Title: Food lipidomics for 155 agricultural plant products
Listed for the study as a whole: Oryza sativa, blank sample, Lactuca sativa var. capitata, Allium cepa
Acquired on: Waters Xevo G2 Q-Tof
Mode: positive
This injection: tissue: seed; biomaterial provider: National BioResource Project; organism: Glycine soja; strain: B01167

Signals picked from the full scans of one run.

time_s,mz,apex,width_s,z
179,815.540,1.5e3,5,-
179,270.243,1.3e3,6,-
179,244.156,8.4e2,12,-
180,407.313,1.8e3,4,-
180,260.151,1.1e3,13,-
180,684.531,1.1e3,6,-
180,139.048,8.0e2,7,-
180,153.086,7.7e2,9,-
180,211.096,7.3e2,12,-
180,663.493,5.9e2,6,-
182,851.532,2.2e3,5,-
182,213.111,1.0e3,11,-
182,141.091,1.0e3,15,-
182,831.502,7.9e2,4,-
182,218.142,7.6e2,5,-
182,213.148,6.9e2,10,-
183,754.484,2.0e3,6,-
183,770.491,1.7e3,6,-
183,255.163,7.8e2,4,-
183,896.750,6.7e2,6,-
183,195.121,5.6e2,18,-
184,227.129,2.2e3,6,-
184,170.132,1.7e3,9,-
184,359.314,1.4e3,3,-
184,773.520,1.2e3,7,1
184,139.050,9.4e2,4,-
184,709.475,8.8e2,6,-
184,776.481,8.3e2,4,-
184,764.496,7.9e2,8,-
184,829.503,7.3e2,5,-
184,832.541,6.9e2,5,-
184,137.096,6.6e2,12,-
184,153.092,6.1e2,15,-
184,129.103,8.6e2,21,-
184,662.480,6.9e2,6,-
184,441.364,6.1e2,2,-
184,846.586,5.8e2,8,-
184,736.484,2.2e3,5,1
184,752.483,1.6e3,7,1
184,169.083,1.4e3,4,-
184,809.554,1.3e3,5,-
184,113.062,1.1e3,2,-
184,727.477,1.1e3,4,-
184,171.146,1.1e3,2,-
184,583.377,9.0e2,2,-
184,227.203,6.5e2,5,-
184,255.196,6.3e2,9,-
185,850.561,1.6e3,2,-
185,578.446,1.1e3,4,-
185,664.501,9.8e2,3,-
185,771.498,8.4e2,6,-
185,833.531,7.5e2,2,1
185,127.075,6.8e2,15,-
185,898.791,6.5e2,39,-
185,243.124,6.1e2,19,-
185,229.145,1.2e3,27,-
185,772.548,1.1e3,1,-
185,244.153,9.8e2,16,-
185,297.239,7.9e2,6,-
185,873.503,7.4e2,8,-
185,205.090,6.0e2,6,-
185,274.164,5.7e2,3,-
185,197.122,1.3e3,7,-
185,583.399,1.1e3,7,-
185,728.485,6.9e2,2,-
185,115.076,6.0e2,9,-
185,257.142,5.7e2,6,-
185,144.983,1.3e3,16,-
185,754.488,1.3e3,2,-
185,567.416,8.6e2,5,-
185,269.179,6.6e2,4,-
186,269.247,9.4e2,14,-
186,201.113,7.6e2,11,-
186,756.504,6.9e2,7,-
187,849.515,1.6e3,4,-
187,213.115,1.1e3,6,-
187,199.167,6.2e2,11,-
187,318.190,6.2e2,6,-
187,997.609,5.7e2,2,1
188,709.476,2.3e3,6,1
188,760.519,1.4e3,5,-
188,683.460,1.2e3,7,-
188,185.118,1.1e3,31,-
188,209.118,1.0e3,39,-
188,749.470,8.0e2,3,-
188,702.537,7.2e2,5,-
188,121.121,7.0e2,7,-
189,760.588,2.3e3,9,-
189,336.322,1.8e3,9,-
189,390.770,9.8e2,4,-
189,747.450,8.9e2,6,-
189,726.481,7.6e2,5,-
190,780.545,2.2e3,8,-
190,584.419,1.6e3,21,-
190,812.539,1.0e3,4,-
190,771.527,8.7e2,8,-
192,436.340,2.3e3,10,-
192,669.468,1.9e3,7,-
192,820.557,1.0e3,8,-
192,770.539,8.3e2,7,-
